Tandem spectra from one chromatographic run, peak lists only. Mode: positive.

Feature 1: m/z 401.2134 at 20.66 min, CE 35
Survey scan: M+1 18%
255.2153:9 256.2503:3 258.1350:7 269.1942:4 286.1671:100 304.2155:71 341.1708:3 353.2501:9 365.3886:4 367.3128:5 383.3621:31

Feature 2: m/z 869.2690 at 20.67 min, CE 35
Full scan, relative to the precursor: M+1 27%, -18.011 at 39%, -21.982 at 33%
334.0114:93 561.6629:100

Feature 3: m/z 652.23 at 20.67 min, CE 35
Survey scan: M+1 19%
440.3192:44 526.9947:100

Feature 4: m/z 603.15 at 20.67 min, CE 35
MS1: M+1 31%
260.7712:41 291.0477:14 325.3190:28 334.9316:6 342.9149:100 423.1364:18 433.0220:4 441.0786:7 486.8714:25 539.2760:21 542.9551:9 572.6958:18 578.4099:26 584.9444:44 585.5861:13

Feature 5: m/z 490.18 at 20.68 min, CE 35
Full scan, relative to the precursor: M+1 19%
148.0926:76 181.9603:8 212.9622:7 226.2278:6 287.9697:7 297.2358:11 309.8485:16 317.2744:6 325.1605:17 357.1526:6 361.1272:8 365.3409:100 386.1897:12 392.0875:6 415.2085:27 420.3350:7 428.2610:12 454.0467:20 454.8623:10 460.1652:17 471.9994:29 473.5021:11

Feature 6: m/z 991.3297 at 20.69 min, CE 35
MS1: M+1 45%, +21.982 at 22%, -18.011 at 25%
450.2952:23 456.3481:100 526.2756:27

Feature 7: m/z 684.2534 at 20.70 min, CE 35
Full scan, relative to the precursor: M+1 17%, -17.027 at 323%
325.1456:58 380.2717:19 441.2740:62 505.0444:26 512.4893:70 513.6603:50 529.0631:43 603.0614:100 648.3399:34 665.6636:70 666.5885:18

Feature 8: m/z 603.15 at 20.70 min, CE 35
243.2189:4 325.0734:100 349.2610:10 403.1115:7 404.3073:10 422.6650:7 437.9704:4 440.9879:7 456.1680:24 482.1964:7 486.7875:95 527.2827:14 528.7444:20 535.2313:23 543.2272:26 549.6670:9 567.0689:13 584.8235:36

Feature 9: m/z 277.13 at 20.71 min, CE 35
110.0633:14 156.0299:10 192.1061:10 210.2056:4 215.1760:6 231.2051:77 235.1716:18 259.1302:100

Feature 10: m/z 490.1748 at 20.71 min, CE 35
147.9840:70 259.0273:12 290.7685:12 332.0847:11 341.2411:10 343.1912:12 352.1882:8 353.3577:7 357.2740:9 360.9716:12 365.2104:29 369.3241:15 374.9611:11 391.8954:10 416.7926:5 419.4821:8 450.4490:100 456.2246:12 461.3936:14 471.9604:88 473.0309:47 481.8533:11

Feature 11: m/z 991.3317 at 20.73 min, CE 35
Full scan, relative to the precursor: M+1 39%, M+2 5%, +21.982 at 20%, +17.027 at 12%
562.5582:36 773.2969:100 829.0968:85

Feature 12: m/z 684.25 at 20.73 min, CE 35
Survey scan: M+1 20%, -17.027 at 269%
219.8177:48 358.6541:70 486.9836:60 489.8075:10 494.8184:18 511.5713:30 559.2635:100 568.2869:16 607.2848:29 623.1533:94 640.1142:18 648.7167:46 665.6263:38 666.9854:19

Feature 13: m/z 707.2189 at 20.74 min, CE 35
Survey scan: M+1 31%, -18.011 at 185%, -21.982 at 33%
365.2551:100 427.3720:4 504.3159:3 508.7065:3 689.2457:6

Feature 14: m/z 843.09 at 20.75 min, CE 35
435.2887:100

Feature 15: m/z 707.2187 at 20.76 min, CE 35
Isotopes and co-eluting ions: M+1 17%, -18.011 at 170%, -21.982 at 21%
365.1827:100 453.2475:3 535.6544:4

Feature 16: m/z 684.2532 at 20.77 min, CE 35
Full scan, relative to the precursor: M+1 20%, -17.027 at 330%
325.0761:38 429.1587:98 486.8046:90 513.3877:44 536.9493:24 538.1438:12 585.8558:61 647.9557:31 649.1065:100 665.3483:56 665.9848:20 666.8243:57

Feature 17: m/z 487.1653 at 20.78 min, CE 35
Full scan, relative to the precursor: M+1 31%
244.1042:6 268.8874:5 271.1017:15 277.0175:4 288.8326:10 325.0524:100 351.0605:5 356.1964:5 365.2445:7 367.1586:4 368.9951:6 371.2961:5 389.4298:6 397.0798:17 414.0714:11 427.1228:8 442.9554:13 443.8963:16 448.6646:12 467.4403:4 469.2289:34 470.5732:5

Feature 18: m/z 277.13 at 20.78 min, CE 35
109.9892:10 137.9460:4 156.0416:7 192.0082:7 210.1428:5 215.0726:7 231.0946:72 235.1462:13 259.0726:100

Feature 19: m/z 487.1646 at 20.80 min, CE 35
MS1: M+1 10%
271.2055:11 276.8849:10 288.8857:14 324.9671:100 336.9662:13 340.2313:14 356.3578:4 367.1713:8 389.4166:9 397.1656:11 411.2928:4 427.0125:19 450.7806:17 457.0219:5 460.0578:11 469.3924:4

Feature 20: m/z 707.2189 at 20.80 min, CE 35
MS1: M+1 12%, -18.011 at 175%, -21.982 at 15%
320.3534:3 365.1525:100 387.3391:3 441.0425:7

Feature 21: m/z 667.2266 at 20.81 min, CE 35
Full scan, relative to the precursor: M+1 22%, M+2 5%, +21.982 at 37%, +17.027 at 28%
266.8174:9 326.0642:36 384.9954:45 487.6518:30 543.3878:68 547.0016:26 578.0983:5 595.8975:22 647.5515:100 651.3563:89 656.5276:11

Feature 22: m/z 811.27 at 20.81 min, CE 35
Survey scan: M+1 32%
309.9627:44 325.1266:11 456.9187:16 511.2412:15 536.1455:21 691.4059:100 713.3022:80 768.8467:40 797.5654:24

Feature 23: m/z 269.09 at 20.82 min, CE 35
136.9258:100 138.0124:3 191.0701:3 240.7563:6 251.2834:9

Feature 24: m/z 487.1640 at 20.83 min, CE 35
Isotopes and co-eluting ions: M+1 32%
163.0270:41 235.0497:10 288.9358:9 325.1691:100 344.3250:22 353.1429:16 367.1510:16 378.8837:5 382.4166:13 397.0064:31 418.9132:32 420.7739:25 421.4035:16 426.0111:23 432.4401:6 450.7077:45 468.5435:91 469.2663:6 471.1955:4

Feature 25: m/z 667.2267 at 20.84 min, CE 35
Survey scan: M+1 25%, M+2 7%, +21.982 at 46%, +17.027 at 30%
262.7715:9 431.2839:37 481.7846:22 485.8188:8 486.8975:56 510.5997:17 539.1646:9 570.2761:11 607.3854:29 608.5674:31 632.2408:17 650.4338:100 651.2349:11

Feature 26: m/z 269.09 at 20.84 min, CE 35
137.0152:100 161.1651:6 169.0044:4 171.1695:11 191.8811:4 233.1580:9 242.0783:4 248.9593:4 251.2304:23

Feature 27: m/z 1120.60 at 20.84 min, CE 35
890.2948:27 944.1890:15 990.0895:100

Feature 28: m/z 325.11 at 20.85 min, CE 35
126.9226:5 212.1404:5 268.1574:52 269.2343:100 271.0627:12 288.9729:3 316.0789:4

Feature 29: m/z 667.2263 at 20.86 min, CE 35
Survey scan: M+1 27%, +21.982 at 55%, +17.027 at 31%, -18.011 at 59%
270.9179:7 307.0856:25 323.0890:5 324.9135:52 486.6666:98 513.3574:7 520.1166:14 527.7746:7 552.1047:4 569.1262:7 601.1447:14 631.0635:21 643.7603:60 649.1404:100 650.2271:75

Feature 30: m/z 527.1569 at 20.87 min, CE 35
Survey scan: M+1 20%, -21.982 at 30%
305.1871:3 347.2105:58 348.3031:3 365.1370:100 366.2656:5 467.3542:32 509.2944:18

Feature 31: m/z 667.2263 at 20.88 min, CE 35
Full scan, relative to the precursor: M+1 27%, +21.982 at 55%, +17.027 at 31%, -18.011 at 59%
225.0429:14 369.1791:16 570.3819:100 649.6218:39 659.2533:94

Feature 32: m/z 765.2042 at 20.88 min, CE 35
261.1501:4 325.1601:48 365.0276:10 423.2515:100 438.0641:8 486.9702:11 494.8093:16 527.3548:23 557.1491:11 571.1749:33 644.1856:7 669.9110:6 691.2418:30 705.4241:22 746.8278:18 747.4506:11

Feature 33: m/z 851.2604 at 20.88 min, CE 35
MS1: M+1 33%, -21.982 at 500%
365.1283:9 509.1465:39 527.2132:59 528.3429:11 671.4919:12 672.1190:6 689.3625:100 708.6887:8 791.4509:55 792.6631:16 833.3439:8

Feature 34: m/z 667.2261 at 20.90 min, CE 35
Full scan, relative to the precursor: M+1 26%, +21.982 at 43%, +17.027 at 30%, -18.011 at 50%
325.1259:93 340.8256:9 343.2720:22 486.9753:9 510.1346:6 551.4469:14 569.0207:67 648.8464:100 650.1562:71

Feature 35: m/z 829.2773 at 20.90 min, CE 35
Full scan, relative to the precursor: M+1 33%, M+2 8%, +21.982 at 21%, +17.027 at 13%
486.9606:88 498.7252:32 545.0662:82 667.1644:39 753.7309:100

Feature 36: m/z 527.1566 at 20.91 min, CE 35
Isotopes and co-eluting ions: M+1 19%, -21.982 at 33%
305.1677:4 347.1698:55 348.1783:4 365.2216:100 366.2696:8 467.2050:30 509.2829:19

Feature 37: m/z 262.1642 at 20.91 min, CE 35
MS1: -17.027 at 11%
84.9119:42 145.0285:100 148.9953:5 185.0207:20 203.0780:6 204.1802:10 243.9906:6 245.1626:3

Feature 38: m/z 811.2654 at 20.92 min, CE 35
482.1622:100 713.1371:18 793.2798:65

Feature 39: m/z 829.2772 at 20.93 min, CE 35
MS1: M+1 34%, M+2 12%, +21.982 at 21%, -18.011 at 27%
607.4387:15 666.8074:100

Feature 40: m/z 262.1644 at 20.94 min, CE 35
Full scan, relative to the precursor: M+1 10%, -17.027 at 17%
84.8834:32 144.9827:100 148.1259:5 184.9210:14 202.9609:7 204.2534:9 244.1275:5

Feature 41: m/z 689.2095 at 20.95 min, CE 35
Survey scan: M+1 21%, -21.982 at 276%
347.1911:23 365.1523:28 467.2889:5 509.2745:67 510.1310:5 527.2563:100 528.3170:17 629.3969:49 630.1993:8 671.4579:13

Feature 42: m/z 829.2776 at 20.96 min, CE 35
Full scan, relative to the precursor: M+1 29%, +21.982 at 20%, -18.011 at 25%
486.6541:53 533.1782:37 581.2726:100 633.0291:20 765.9948:12

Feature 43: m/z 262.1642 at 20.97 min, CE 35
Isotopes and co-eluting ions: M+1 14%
145.0784:100 185.0484:17 202.9429:6 204.1255:6 243.9851:5

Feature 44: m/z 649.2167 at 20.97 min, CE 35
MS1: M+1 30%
289.1686:27 325.1118:25 389.1803:11 486.8419:100 517.3901:20 558.9703:39 603.5357:13 625.4284:16 631.0645:21

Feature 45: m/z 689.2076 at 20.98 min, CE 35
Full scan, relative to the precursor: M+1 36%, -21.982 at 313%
347.1980:31 348.3032:5 365.1757:40 467.2384:10 509.3517:72 510.3335:11 527.3113:100 528.2976:8 629.2208:55 630.2267:9 671.0851:8

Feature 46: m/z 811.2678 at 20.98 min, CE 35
357.9126:12 603.0639:11 648.4758:48 691.2974:76 713.5695:58 739.2270:40 775.2549:100 780.6163:16

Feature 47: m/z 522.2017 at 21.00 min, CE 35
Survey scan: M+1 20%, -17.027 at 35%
291.9855:3 308.1356:3 324.9641:30 342.2444:4 342.9114:4 357.0250:10 375.1298:10 486.7593:100 503.7401:16 504.6650:50

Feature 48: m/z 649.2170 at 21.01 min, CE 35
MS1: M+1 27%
269.3226:17 305.8781:16 307.0273:33 325.0031:8 487.1396:100 494.0437:10 529.1768:20 551.2548:29 559.5650:80 605.2461:8 631.2510:40

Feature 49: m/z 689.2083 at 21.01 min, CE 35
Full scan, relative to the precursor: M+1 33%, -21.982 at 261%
347.2692:31 365.2540:39 467.3384:4 509.3051:74 510.2121:5 527.3231:100 528.3271:10 629.2619:55 630.3475:6 671.4064:8

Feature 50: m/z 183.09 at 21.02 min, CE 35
128.9731:7 141.8902:46 146.8131:43 165.0193:100

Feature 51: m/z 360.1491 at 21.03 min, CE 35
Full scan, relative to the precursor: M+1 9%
162.9024:3 288.9093:5 324.9116:100 342.0879:13 342.9948:10

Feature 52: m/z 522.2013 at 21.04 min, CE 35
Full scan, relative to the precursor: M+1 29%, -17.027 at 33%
324.9106:46 357.3498:10 374.3020:8 384.9430:9 393.0422:20 485.4419:7 486.8351:100 492.8997:12 504.2886:96 505.1367:13

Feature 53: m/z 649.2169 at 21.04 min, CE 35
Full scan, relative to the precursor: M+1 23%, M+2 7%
216.8783:9 325.3115:28 369.3952:7 428.2072:9 486.8606:86 520.3316:8 529.5080:18 551.2647:16 587.7300:100

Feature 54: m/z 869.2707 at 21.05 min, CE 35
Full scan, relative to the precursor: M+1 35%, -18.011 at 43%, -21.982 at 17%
527.5824:32 730.8402:22 770.7743:100

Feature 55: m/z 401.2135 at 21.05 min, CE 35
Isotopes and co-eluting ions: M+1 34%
225.9085:5 251.1000:4 255.1313:6 258.2437:10 268.0857:8 286.2494:100 287.0797:4 304.2084:88 342.3162:3 353.2382:16 355.0414:4 366.2731:5 367.1876:8 369.3078:4 383.2626:43 392.1944:7

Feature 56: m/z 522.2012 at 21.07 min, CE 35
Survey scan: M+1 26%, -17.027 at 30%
306.9988:5 325.0024:52 342.6644:3 393.0895:7 447.1335:6 471.8344:7 486.1152:22 486.8602:100 504.0581:40 504.8052:53

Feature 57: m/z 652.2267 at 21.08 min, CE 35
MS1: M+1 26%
302.9210:45 325.1274:24 554.0291:100

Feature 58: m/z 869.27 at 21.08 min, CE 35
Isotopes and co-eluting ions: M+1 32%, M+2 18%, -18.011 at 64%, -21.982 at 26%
365.3616:13 381.0553:14 489.0798:20 529.1752:67 767.1868:15 850.5457:100

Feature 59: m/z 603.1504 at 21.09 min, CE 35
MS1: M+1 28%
243.3007:8 260.9750:13 325.0903:100 336.1956:6 397.3860:9 413.2480:6 423.0801:13 433.2350:5 441.5272:12 456.3867:13 465.9250:11 471.3672:21 472.2973:7 483.3527:11 486.8080:69 504.8212:28 527.2708:4 530.2416:9 539.9594:9 557.1745:8 568.4022:12 585.2766:9

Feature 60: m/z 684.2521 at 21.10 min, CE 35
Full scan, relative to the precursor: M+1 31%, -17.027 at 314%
229.8853:76 325.2639:11 429.3287:31 445.3016:100 607.9872:27 648.2800:16 666.0032:17

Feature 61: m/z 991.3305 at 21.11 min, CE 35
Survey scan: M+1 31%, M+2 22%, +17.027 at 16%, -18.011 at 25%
737.5810:27 747.1376:100 930.8063:24

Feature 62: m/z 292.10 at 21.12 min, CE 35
142.0248:18 159.9697:4 169.8545:100 246.0554:8 274.0816:70

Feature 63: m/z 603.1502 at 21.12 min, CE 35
261.0983:58 324.7875:100 342.9329:17 380.0256:13 384.8732:32 407.1334:8 422.9557:34 432.5172:8 477.1800:18 486.7609:53 489.6714:9 505.1210:20 513.2556:11 531.4473:8 543.3084:19 559.2599:7 566.2838:20 567.3371:9 570.2953:16 585.1277:76 593.2432:11 594.2608:10

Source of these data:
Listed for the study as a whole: food metagenome, blank sample
Acquired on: LTQ-FT (Thermo Fisher Scientific)
Run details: organism: food metagenome; food: Pork sausage Vienna
Data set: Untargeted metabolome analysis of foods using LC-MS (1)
